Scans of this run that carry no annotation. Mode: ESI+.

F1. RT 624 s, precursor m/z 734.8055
[135.0045,7]
[158.9701,40]
[200.9567,7]
[226.8735,4]
[226.9532,100]
[227.9543,8]
[246.9628,4]
[250.9405,4]
[256.9101,6]
[256.9524,4]
[270.9375,4]
[294.9348,11]
[310.9872,4]
[324.8939,6]
[329.2396,4]
[332.9778,4]
[336.9328,4]
[362.9229,10]
[392.8755,7]
[394.8756,4]
[515.0302,5]
[666.5836,4]

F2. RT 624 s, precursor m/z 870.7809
[135.0024,8]
[143.1642,5]
[158.9646,21]
[174.9580,5]
[176.0640,6]
[185.0441,5]
[190.9688,5]
[200.9446,12]
[216.9171,11]
[226.9155,9]
[226.9514,100]
[234.9849,4]
[243.9431,6]
[269.9799,5]
[270.9809,12]
[274.9112,5]
[294.8983,4]
[294.9263,7]
[311.9353,6]
[336.9223,11]
[356.8763,4]
[362.9019,9]
[362.9341,21]
[363.9291,10]
[374.9924,5]
[379.9785,4]
[392.8933,7]
[396.8682,5]
[430.9139,18]
[435.2013,5]
[437.1863,4]
[609.4586,4]
[744.8488,4]
[801.6062,5]

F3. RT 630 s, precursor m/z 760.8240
[149.0235,6]
[158.9700,20]
[176.0507,4]
[184.0780,6]
[200.9500,8]
[213.0111,5]
[216.9230,42]
[217.0156,5]
[218.9204,11]
[226.9502,100]
[284.9084,5]
[286.9122,5]
[286.9536,5]
[298.0268,5]
[300.2033,4]
[352.8995,15]
[354.8990,8]
[362.8972,6]
[404.9066,4]
[420.8818,6]
[421.8443,5]
[553.0185,4]
[559.0105,4]
[704.6064,5]

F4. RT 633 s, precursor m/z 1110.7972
[135.0033,5]
[147.9971,6]
[158.9639,11]
[200.9439,13]
[226.9516,100]
[243.9377,8]
[270.9659,6]
[283.9943,6]
[294.9395,21]
[352.8887,9]
[362.9233,60]
[420.8407,8]
[420.8748,7]
[430.8155,6]
[430.9082,64]
[437.1809,6]
[493.9129,5]
[498.8844,23]
[566.8867,24]
[634.8783,10]
[642.5896,8]
[702.8023,7]
[702.8797,10]
[770.8593,13]
[838.8563,8]

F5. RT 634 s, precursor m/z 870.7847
[158.9601,12]
[200.9517,6]
[226.9529,100]
[270.9746,7]
[271.9810,7]
[286.0469,4]
[292.9559,4]
[294.9383,26]
[308.0262,4]
[324.8959,4]
[336.9300,6]
[362.9244,23]
[394.8214,4]
[406.9431,4]
[410.8440,4]
[420.8756,5]
[430.9131,17]
[461.8745,4]
[464.9146,5]
[528.9833,5]
[783.6399,4]
[802.6825,4]

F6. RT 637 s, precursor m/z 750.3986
[107.9538,7]
[135.0039,11]
[158.9605,15]
[176.0602,6]
[177.0066,7]
[200.9415,8]
[200.9604,8]
[205.0899,5]
[216.9285,12]
[226.9514,74]
[240.9669,6]
[243.9385,19]
[270.9734,14]
[284.9171,9]
[345.2268,7]
[351.9959,5]
[362.9257,7]
[430.8384,7]
[616.5182,12]
[616.5655,12]
[680.5583,9]
[680.6018,9]
[681.5630,5]
[709.2424,9]
[709.3776,100]
[710.3815,35]
[711.2914,10]
[711.3834,51]
[712.3253,8]
[712.3878,15]

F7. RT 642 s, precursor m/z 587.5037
[158.9603,87]
[177.0503,41]
[189.0385,36]
[200.9566,40]
[226.9500,89]
[244.9858,34]
[277.2238,42]
[305.2366,100]
[333.2375,47]
[333.2748,100]
[334.2827,50]
[379.0829,37]

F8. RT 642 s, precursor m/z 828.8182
[135.0061,7]
[158.9648,19]
[159.9642,6]
[200.9489,12]
[216.9214,29]
[218.9038,10]
[218.9278,8]
[226.9556,100]
[227.9523,11]
[231.0227,5]
[264.9064,5]
[270.9656,10]
[280.9492,5]
[286.0389,6]
[287.1378,5]
[294.9370,11]
[300.2869,5]
[352.8977,20]
[355.9519,6]
[362.9337,11]
[368.1991,6]
[368.4039,5]
[417.9702,5]
[420.8840,18]
[422.8692,7]
[423.9406,8]
[430.9050,6]
[567.9066,5]
[623.4953,4]
[759.2773,5]
[825.4692,5]

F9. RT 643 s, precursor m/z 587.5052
[120.0064,5]
[158.9487,11]
[158.9673,14]
[200.9515,10]
[203.0019,6]
[216.9268,11]
[226.9443,7]
[270.9743,5]
[333.2476,9]
[341.2278,6]
[587.5037,100]

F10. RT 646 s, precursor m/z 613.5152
[107.9681,5]
[135.0022,22]
[158.9647,15]
[165.0299,5]
[175.0288,4]
[200.9564,7]
[216.9243,5]
[226.9520,9]
[270.9820,10]
[303.2231,10]
[304.1597,4]
[327.2533,4]
[329.2352,5]
[333.2358,4]
[333.2670,9]
[611.4467,5]
[613.5137,100]

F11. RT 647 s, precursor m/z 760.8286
[135.0087,8]
[156.9490,4]
[158.9657,18]
[200.9528,15]
[216.9239,34]
[218.8742,4]
[218.9239,10]
[226.9522,100]
[227.9400,4]
[227.9584,5]
[243.9418,5]
[270.9726,6]
[284.9961,5]
[294.8977,5]
[294.9381,6]
[323.9192,4]
[336.9031,6]
[352.8985,11]
[354.9040,6]
[354.9339,4]
[362.9216,7]
[419.0062,5]
[420.8799,5]
[422.9608,4]
[529.2212,4]

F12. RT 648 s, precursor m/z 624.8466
[135.0043,6]
[149.0229,5]
[158.9653,21]
[159.9723,9]
[161.0100,4]
[185.0273,5]
[200.9545,11]
[216.9223,34]
[218.9199,9]
[226.9535,53]
[247.9331,8]
[265.9481,4]
[269.9200,4]
[298.0157,5]
[338.3381,6]
[340.3555,9]
[351.9570,6]
[391.9745,5]
[455.9838,8]
[475.9744,5]
[477.9372,5]
[477.9831,10]
[539.9968,20]
[540.9813,5]
[541.0208,5]
[558.0065,10]
[622.0194,100]
[623.0310,23]

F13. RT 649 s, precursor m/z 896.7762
[158.9621,21]
[200.9466,8]
[216.9247,29]
[218.9238,6]
[226.8993,12]
[226.9485,100]
[270.9746,11]
[284.9926,6]
[294.9392,11]
[296.9814,5]
[325.9866,5]
[329.1596,7]
[336.9224,5]
[352.8893,15]
[354.8933,8]
[362.8768,6]
[362.9271,15]
[420.8717,9]
[420.9306,5]
[430.9138,8]
[490.9535,6]
[556.8537,7]
[562.5179,6]
[566.8763,6]
[692.9298,5]
[718.8856,5]
[820.2221,5]

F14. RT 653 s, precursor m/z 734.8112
[135.0072,8]
[158.9650,38]
[190.0446,4]
[190.9198,5]
[200.9577,7]
[226.8791,6]
[226.9523,100]
[258.9640,5]
[270.9809,7]
[294.9247,9]
[306.8917,6]
[325.0185,5]
[362.8965,5]
[362.9339,13]
[392.8947,4]
[399.1283,4]
[430.9067,9]
[460.8613,4]
[543.9485,4]
[668.6041,4]

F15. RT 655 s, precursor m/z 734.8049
[132.9866,5]
[135.0036,5]
[158.9384,12]
[158.9661,45]
[176.0591,6]
[200.9300,4]
[200.9551,9]
[226.8995,8]
[226.9512,100]
[227.9567,6]
[270.9801,5]
[294.9343,6]
[362.9185,9]
[397.9570,5]
[423.3710,4]
[462.9749,7]
[668.5720,5]

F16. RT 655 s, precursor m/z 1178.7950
[135.0041,6]
[158.9691,20]
[200.9575,8]
[216.9198,7]
[226.9510,100]
[270.9781,16]
[272.9670,6]
[294.9513,10]
[362.9164,21]
[412.9285,7]
[420.8874,15]
[430.9122,43]
[432.9097,7]
[498.9070,44]
[532.8716,8]
[566.8220,6]
[566.8503,13]
[566.8991,22]
[634.8481,13]
[634.8722,13]
[702.8632,16]
[770.8640,9]
[838.8353,7]

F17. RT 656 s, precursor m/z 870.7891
[135.0039,10]
[158.9626,19]
[161.9619,4]
[165.8967,4]
[216.9259,5]
[217.0201,4]
[226.9518,100]
[243.9097,6]
[270.9443,4]
[270.9703,7]
[294.9124,9]
[311.0547,5]
[325.0626,4]
[336.9202,5]
[362.8713,5]
[362.9324,24]
[398.0747,4]
[430.9116,21]
[460.9681,4]
[461.8761,4]
[463.9525,4]
[616.4478,4]
[655.4226,4]
[843.6699,4]

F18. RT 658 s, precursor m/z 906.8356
[106.9706,2]
[135.0045,3]
[158.9637,11]
[226.9501,100]
[227.9544,6]
[294.8714,2]
[294.9407,22]
[362.9273,29]
[363.9143,4]
[430.9154,26]
[431.9143,2]
[498.9060,7]
[499.9024,3]
[566.8699,3]
[567.8860,2]

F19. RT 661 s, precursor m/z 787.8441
[124.0888,6]
[158.9678,14]
[176.0564,9]
[200.9516,8]
[216.9227,5]
[226.9547,100]
[242.9370,5]
[243.9307,16]
[244.9846,5]
[294.9409,5]
[299.1259,5]
[312.0344,9]
[313.0305,8]
[348.0802,5]
[362.9194,17]
[363.9207,7]
[378.9138,5]
[448.9482,6]

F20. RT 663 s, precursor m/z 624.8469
[143.9979,5]
[155.1654,4]
[156.9221,4]
[158.9670,15]
[160.9749,3]
[200.9567,7]
[217.0033,4]
[217.0726,5]
[226.9519,25]
[250.9323,4]
[286.9995,4]
[290.8678,3]
[312.0060,4]
[331.9523,4]
[333.9473,4]
[351.9616,6]
[353.9466,3]
[355.0403,3]
[393.9465,6]
[413.9832,5]
[415.9583,5]
[455.9932,5]
[475.9824,7]
[539.9927,11]
[540.9941,8]
[554.3565,4]
[557.9955,5]
[621.9285,8]
[622.0317,100]
[622.2490,4]
[622.9605,4]
[623.0353,21]

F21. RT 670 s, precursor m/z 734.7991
[135.0071,14]
[158.9681,45]
[176.0638,7]
[192.9949,5]
[200.9549,8]
[216.9130,5]
[226.9496,100]
[236.9863,4]
[256.9511,6]
[268.9640,5]
[294.9345,13]
[312.0338,5]
[324.8542,4]
[352.8986,4]
[362.9125,13]
[430.9260,5]
[668.6311,5]

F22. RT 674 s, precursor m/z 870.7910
[120.9923,5]
[158.9654,20]
[200.9182,5]
[200.9576,6]
[226.8857,5]
[226.9506,100]
[227.9497,11]
[243.9427,6]
[254.9820,6]
[256.9763,5]
[270.9872,6]
[294.9339,11]
[297.9985,7]
[328.9251,6]
[362.9213,26]
[396.0228,5]
[430.9202,21]
[437.9840,5]
[460.8839,5]
[498.8958,7]

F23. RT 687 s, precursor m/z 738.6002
[135.0065,5]
[158.9678,10]
[161.0278,4]
[162.0576,4]
[197.9698,3]
[200.9513,4]
[226.9132,3]
[226.9519,24]
[243.9516,3]
[247.0556,3]
[261.0967,3]
[265.9673,6]
[294.9347,6]
[362.9272,5]
[364.9261,4]
[401.0054,3]
[669.5435,3]
[670.4901,9]
[670.6122,100]
[671.4449,3]
[671.6152,47]
[672.5106,3]
[672.6191,12]
[673.6208,4]

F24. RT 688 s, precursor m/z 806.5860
[149.0202,3]
[158.9662,12]
[226.8994,3]
[226.9523,24]
[227.9579,3]
[231.1099,3]
[270.9633,3]
[294.9421,3]
[298.9251,3]
[362.9312,7]
[382.0143,3]
[399.3131,3]
[430.9153,5]
[532.9709,3]
[670.3945,3]
[670.6111,100]
[671.4852,2]
[671.6126,53]
[672.6125,11]
[672.6647,3]
[673.5580,2]

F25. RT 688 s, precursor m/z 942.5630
[158.9665,31]
[200.9237,2]
[216.9191,2]
[226.9508,100]
[227.9550,8]
[270.9715,4]
[294.9310,7]
[336.9179,2]
[362.9212,7]
[430.9176,4]
[498.8901,3]
[670.6050,12]
[671.5609,2]
[671.6328,5]
[672.6249,4]

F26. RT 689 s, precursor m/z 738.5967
[158.9647,5]
[226.9465,15]
[227.9465,2]
[362.9289,2]
[532.8443,2]
[670.4623,3]
[670.6101,100]
[671.6185,40]
[672.6177,13]

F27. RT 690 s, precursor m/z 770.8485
[158.9644,17]
[226.9523,100]
[227.9528,5]
[294.9379,10]
[362.8760,2]
[362.9270,12]
[430.9084,5]

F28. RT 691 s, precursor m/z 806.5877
[107.9701,3]
[135.0022,4]
[158.9636,10]
[159.9782,3]
[209.0867,3]
[226.9492,37]
[227.9532,3]
[243.9478,3]
[265.9595,4]
[294.9166,3]
[336.9374,4]
[430.9191,4]
[670.4360,4]
[670.5228,12]
[670.6106,100]
[671.4138,3]
[671.4722,3]
[671.6104,50]
[672.6094,10]
[673.6313,3]

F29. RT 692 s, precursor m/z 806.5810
[158.9679,11]
[175.0318,4]
[176.0722,3]
[226.9015,4]
[226.9494,34]
[228.9538,4]
[270.9558,5]
[294.9256,3]
[298.9805,4]
[331.1659,3]
[362.9249,6]
[430.8391,3]
[624.5365,3]
[670.3534,3]
[670.4272,4]
[670.4783,7]
[670.6123,100]
[671.3789,6]
[671.6143,50]
[672.6130,15]
[673.6164,5]
[802.7071,4]

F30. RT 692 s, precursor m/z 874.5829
[158.9238,5]
[158.9657,59]
[159.9656,5]
[190.9757,4]
[200.9552,5]
[226.9014,7]
[226.9509,100]
[231.0925,4]
[270.9799,6]
[294.9409,11]
[299.1232,4]
[336.9349,5]
[362.8490,4]
[362.9271,6]
[430.9053,7]
[437.1707,5]
[592.8434,4]
[670.5523,6]
[670.6085,15]
[671.6063,10]
[808.5580,4]

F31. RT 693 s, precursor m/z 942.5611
[135.0011,2]
[158.9645,25]
[193.0306,3]
[200.9548,4]
[226.9517,100]
[227.9598,4]
[228.9445,2]
[243.9383,2]
[270.9822,4]
[294.9391,11]
[295.9452,2]
[333.9611,2]
[362.9322,6]
[406.9529,2]
[430.9048,5]
[469.9273,2]
[498.8440,3]
[498.8966,6]
[566.8772,4]
[670.5716,10]
[670.6133,7]
[671.5612,3]
[671.6104,5]
[756.4621,2]

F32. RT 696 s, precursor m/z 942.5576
[158.0255,3]
[158.9186,3]
[158.9632,22]
[200.9484,3]
[226.9512,100]
[227.9575,3]
[255.9238,3]
[294.9364,10]
[362.8895,3]
[362.9238,7]
[430.9109,13]
[491.9022,3]
[498.9016,7]
[670.6082,15]
[671.5814,5]
[940.7925,4]

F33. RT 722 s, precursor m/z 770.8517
[158.9637,20]
[226.9518,100]
[227.9582,5]
[294.9417,10]
[295.9413,2]
[362.8559,2]
[362.9189,12]
[430.9101,5]
[498.9005,3]

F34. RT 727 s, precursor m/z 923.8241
[150.9250,5]
[158.9588,11]
[174.9483,6]
[175.9585,5]
[199.9828,6]
[200.9488,10]
[216.9215,12]
[226.9520,100]
[227.9482,7]
[228.9577,7]
[243.9366,25]
[270.9794,10]
[294.9452,15]
[296.9922,6]
[311.9352,11]
[336.9300,8]
[352.8798,6]
[353.0222,6]
[362.9249,26]
[379.9127,13]
[380.9160,9]
[380.9564,6]
[420.8806,5]
[430.9034,14]
[447.8033,6]
[447.8938,18]
[483.0057,7]
[498.8501,6]
[498.8929,8]
[515.8918,10]
[644.9011,6]
[855.7379,18]
[856.4747,6]
[856.5248,8]
[856.7413,9]
[857.4982,6]

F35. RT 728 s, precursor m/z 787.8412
[158.9648,20]
[184.0396,8]
[184.0751,44]
[185.0780,6]
[200.9389,5]
[200.9549,7]
[216.9145,4]
[218.9243,6]
[226.9040,6]
[226.9523,100]
[238.9375,4]
[243.9391,32]
[270.9854,5]
[281.9970,4]
[294.9431,8]
[310.8942,6]
[310.9263,5]
[311.9301,10]
[313.9755,5]
[320.8578,5]
[362.9060,8]
[378.8972,6]
[379.9056,7]
[398.9061,4]
[404.8631,4]
[447.8765,8]
[449.1190,4]
[784.4778,4]

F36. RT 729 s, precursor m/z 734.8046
[107.9670,6]
[158.9659,45]
[184.0759,8]
[188.0045,6]
[200.9484,26]
[216.9268,6]
[217.1042,5]
[218.9138,9]
[226.9466,100]
[243.9418,15]
[256.9431,6]
[294.9372,20]
[326.8955,5]
[362.9140,15]
[367.2158,13]
[369.2405,5]
[378.9167,6]
[379.9210,7]
[392.8787,6]
[394.8919,5]
[430.9152,6]
[488.2583,5]

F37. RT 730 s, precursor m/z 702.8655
[158.9643,39]
[159.9703,3]
[184.0749,2]
[200.9463,3]
[226.9019,4]
[226.9507,100]
[227.9433,2]
[294.9359,11]
[362.9294,4]

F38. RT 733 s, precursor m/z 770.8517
[158.9660,18]
[226.9520,100]
[227.9554,3]
[294.9403,5]
[362.9259,19]
[430.9106,7]
[498.9033,2]

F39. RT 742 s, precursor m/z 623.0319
[125.9904,3]
[167.9987,3]
[204.9744,3]
[247.9308,4]
[248.9785,4]
[267.9444,3]
[268.9867,4]
[289.9419,9]
[290.9336,4]
[291.9302,4]
[309.9519,4]
[329.9575,4]
[331.9540,12]
[349.9570,3]
[351.9582,10]
[353.9577,8]
[354.9403,3]
[371.9741,6]
[391.9868,4]
[393.9686,26]
[395.9588,8]
[413.9778,13]
[415.9707,13]
[416.9780,4]
[455.9915,18]
[457.9783,11]
[475.9919,24]
[477.9218,5]
[477.9904,41]
[478.9903,7]
[494.0120,3]
[495.9900,4]
[540.0033,100]
[541.0052,8]
[558.0132,38]
[623.0299,92]

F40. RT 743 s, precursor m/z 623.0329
[125.9913,6]
[168.0020,4]
[204.9739,5]
[245.9276,4]
[267.9438,4]
[287.9502,7]
[288.9344,5]
[289.9419,8]
[290.9265,5]
[291.9367,6]
[311.9456,4]
[329.9555,5]
[331.9536,14]
[333.9492,6]
[351.9647,7]
[353.9604,7]
[371.9547,5]
[391.9852,4]
[393.9680,25]
[395.9673,6]
[413.9762,14]
[415.9685,18]
[416.9598,6]
[455.9854,20]
[457.9718,6]
[475.9930,27]
[477.9876,49]
[478.9904,8]
[494.0011,4]
[495.9977,4]
[539.8953,8]
[540.0037,100]
[541.0120,12]
[558.0163,31]
[559.0250,6]
[623.0327,85]

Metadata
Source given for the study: animalia
MS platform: maXis
Preparation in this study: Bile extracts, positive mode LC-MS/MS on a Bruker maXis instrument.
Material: bile
Method: positive mode LC-MS/MS, maXis
Project: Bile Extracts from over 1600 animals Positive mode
